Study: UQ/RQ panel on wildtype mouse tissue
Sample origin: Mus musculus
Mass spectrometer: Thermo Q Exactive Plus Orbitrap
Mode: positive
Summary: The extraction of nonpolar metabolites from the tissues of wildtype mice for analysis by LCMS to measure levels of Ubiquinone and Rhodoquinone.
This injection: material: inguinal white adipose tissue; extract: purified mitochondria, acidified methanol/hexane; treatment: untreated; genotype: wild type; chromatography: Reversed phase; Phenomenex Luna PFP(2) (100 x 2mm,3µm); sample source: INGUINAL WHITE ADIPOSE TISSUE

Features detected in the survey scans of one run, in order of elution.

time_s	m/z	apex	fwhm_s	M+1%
307	782.707	2.1e4	3	-
307	720.539	1.8e4	3	-
307	737.668	1.7e4	17	-
307	723.671	1.6e4	10	-
307	656.624	1.3e4	7	-
307	833.727	4.8e4	14	-
307	830.690	4.7e4	9	-
307	793.572	1.8e4	6	-
307	759.593	1.6e4	6	-
308	714.572	4.4e4	5	-
308	635.563	3.8e4	4	-
308	606.623	3.1e4	5	-
308	816.681	2.9e4	4	-
308	779.674	2.2e4	5	-
308	751.718	1.8e4	10	-
309	930.758	5.1e4	4	-
309	641.587	4.7e4	9	30
309	722.668	3.6e4	7	-
309	670.528	3.6e4	4	-
309	801.699	2.6e4	7	-
309	753.662	1.6e4	5	-
309	978.707	1.3e4	7	-
309	857.672	5.6e4	13	-
309	730.562	4.4e4	20	-
309	688.532	4.0e4	9	-
309	773.428	4.0e4	4	-
309	950.950	3.7e4	2	-
309	778.656	3.6e4	3	-
309	643.370	2.1e4	17	-
309	776.454	2.1e4	4	63
309	989.691	1.9e4	6	-
309	695.558	1.6e4	3	-
309	699.402	1.5e4	20	-
309	747.681	1.4e4	4	-
310	813.672	5.2e4	4	-
310	804.675	4.6e4	4	-
310	668.626	3.7e4	40	-
310	802.717	3.2e4	5	-
310	755.687	3.1e4	7	-
310	711.642	2.8e4	9	-
310	727.616	2.3e4	7	-
310	643.615	2.1e4	6	-
310	961.729	1.8e4	7	-
310	645.331	1.5e4	6	-
310	654.614	1.3e4	2	-
310	703.531	5.7e4	4	-
310	815.679	4.4e4	8	-
310	706.668	3.9e4	6	-
310	764.700	3.9e4	15	40
310	704.524	3.8e4	5	-
310	621.435	3.6e4	20	-
310	822.746	3.4e4	6	-
310	754.663	3.1e4	13	-
310	746.704	3.0e4	3	-
310	710.637	2.8e4	5	-
310	959.722	2.7e4	10	-
310	782.701	2.3e4	7	-
310	942.239	2.2e4	6	-
310	629.490	2.0e4	6	-
310	741.655	1.9e4	8	-
310	836.588	1.9e4	30	-
310	706.506	1.7e4	25	-
310	833.587	1.4e4	4	-
310	980.816	1.3e4	10	-
311	808.713	5.9e4	26	62
311	934.705	5.4e4	3	-
311	905.657	4.7e4	4	-
311	810.728	3.9e4	6	-
311	955.760	3.9e4	4	-
311	994.798	3.5e4	4	38
311	625.395	3.4e4	32	-
311	831.674	3.1e4	6	-
311	824.722	3.0e4	4	-
311	798.702	2.8e4	7	-
311	619.611	2.3e4	10	-
311	694.672	2.2e4	6	-
311	752.703	2.2e4	14	-
311	684.633	1.8e4	6	-
311	767.537	1.7e4	6	-
311	677.658	1.5e4	11	-
312	845.735	4.1e4	13	-
312	615.491	3.8e4	9	-
312	901.743	3.5e4	9	-
312	676.667	3.2e4	8	-
312	956.787	3.1e4	15	-
312	727.465	3.0e4	42	-
312	736.683	3.0e4	7	-
312	792.585	2.8e4	22	72
312	965.811	2.5e4	7	-
312	792.751	2.3e4	4	-
312	821.724	2.2e4	8	-
312	819.732	2.2e4	5	-
312	699.622	2.1e4	5	-
312	776.712	1.8e4	8	-
312	719.534	1.5e4	7	-
312	751.521	3.1e4	18	-
312	747.694	1.8e4	2	-
312	788.605	1.7e4	3	-
312	746.552	1.4e4	9	-
312	654.604	1.4e4	7	-
313	746.691	2.0e4	21	-
313	971.263	1.8e4	7	-
313	662.641	1.4e4	7	-
313	733.686	1.3e4	11	-
313	934.799	5.2e4	4	-
313	814.675	3.5e4	11	-
313	783.698	3.0e4	15	-
313	784.694	2.5e4	6	-
313	823.737	1.8e4	4	-
313	797.695	1.8e4	6	-
313	789.617	1.7e4	4	-
313	753.673	1.6e4	4	-
314	800.656	3.4e4	6	-
314	696.655	3.0e4	17	-
314	757.666	2.4e4	6	-
314	997.790	1.9e4	6	-
314	718.671	1.8e4	10	-
314	762.705	1.7e4	4	-
314	776.573	1.7e4	22	-
314	612.508	1.6e4	31	-
314	979.665	1.5e4	5	-
315	812.699	5.9e4	6	-
315	813.685	5.5e4	2	-
315	930.772	5.1e4	7	-
315	768.678	4.9e4	4	-
315	851.755	4.2e4	10	-
315	773.625	4.1e4	7	-
315	769.686	4.0e4	9	58
315	852.731	3.3e4	6	-
315	766.699	2.3e4	12	-
315	699.634	2.3e4	10	-
315	976.734	2.1e4	7	-
315	722.650	1.8e4	4	-
315	717.555	1.6e4	36	-
315	644.617	5.9e4	6	52
315	975.715	3.9e4	9	-
315	713.642	2.8e4	3	-
315	833.597	2.7e4	5	-
315	957.703	2.5e4	5	-
315	977.718	2.0e4	7	-
315	837.600	1.4e4	4	-
316	927.716	5.5e4	4	-
316	964.695	5.4e4	4	80
316	794.702	4.6e4	7	65
316	637.636	4.5e4	17	-
316	953.728	3.9e4	3	-
316	600.472	3.5e4	11	-
316	817.672	3.3e4	4	-
316	786.692	3.2e4	4	-
316	706.703	2.7e4	6	53
316	787.677	2.6e4	6	-
316	757.677	1.6e4	17	-
316	693.468	1.4e4	4	-
316	653.597	1.3e4	5	-
317	928.761	6.0e4	7	-
317	618.621	5.3e4	6	47
317	630.621	3.2e4	33	-
317	845.725	2.8e4	3	-
317	850.267	2.4e4	3	49
317	620.628	2.1e4	5	53
317	961.709	2.0e4	4	-
317	671.585	1.8e4	5	-
317	848.276	1.8e4	4	-
317	729.629	1.7e4	9	-
317	849.274	1.6e4	3	-
317	990.712	1.5e4	2	-
317	624.617	1.3e4	6	-
317	683.549	2.4e4	4	67
317	697.648	2.2e4	12	-
317	701.654	1.7e4	5	-
317	689.522	1.7e4	11	-
317	649.442	1.7e4	6	-
318	938.292	3.2e4	4	95
318	809.593	3.0e4	4	-
318	739.667	2.6e4	15	-
318	702.659	2.4e4	6	-
318	629.480	2.3e4	9	63
318	967.709	2.2e4	7	-
318	695.555	1.4e4	6	-
318	927.740	5.2e4	4	-
318	822.732	4.5e4	13	-
318	613.618	4.1e4	13	-
318	734.708	3.7e4	16	-
318	750.713	3.6e4	16	-
318	778.745	3.5e4	12	-
318	793.611	3.5e4	9	-
318	782.708	2.6e4	6	-
318	771.678	2.6e4	5	-
318	783.716	2.2e4	5	-
318	826.711	2.2e4	13	-
318	803.711	2.1e4	8	-
318	780.726	2.0e4	4	-
318	996.794	2.0e4	4	-
318	756.667	1.8e4	13	-
318	735.700	1.7e4	15	-
318	770.666	1.6e4	5	-
319	904.767	5.4e4	5	-
319	952.776	4.2e4	10	-
319	994.799	3.8e4	5	-
319	835.587	2.9e4	4	-
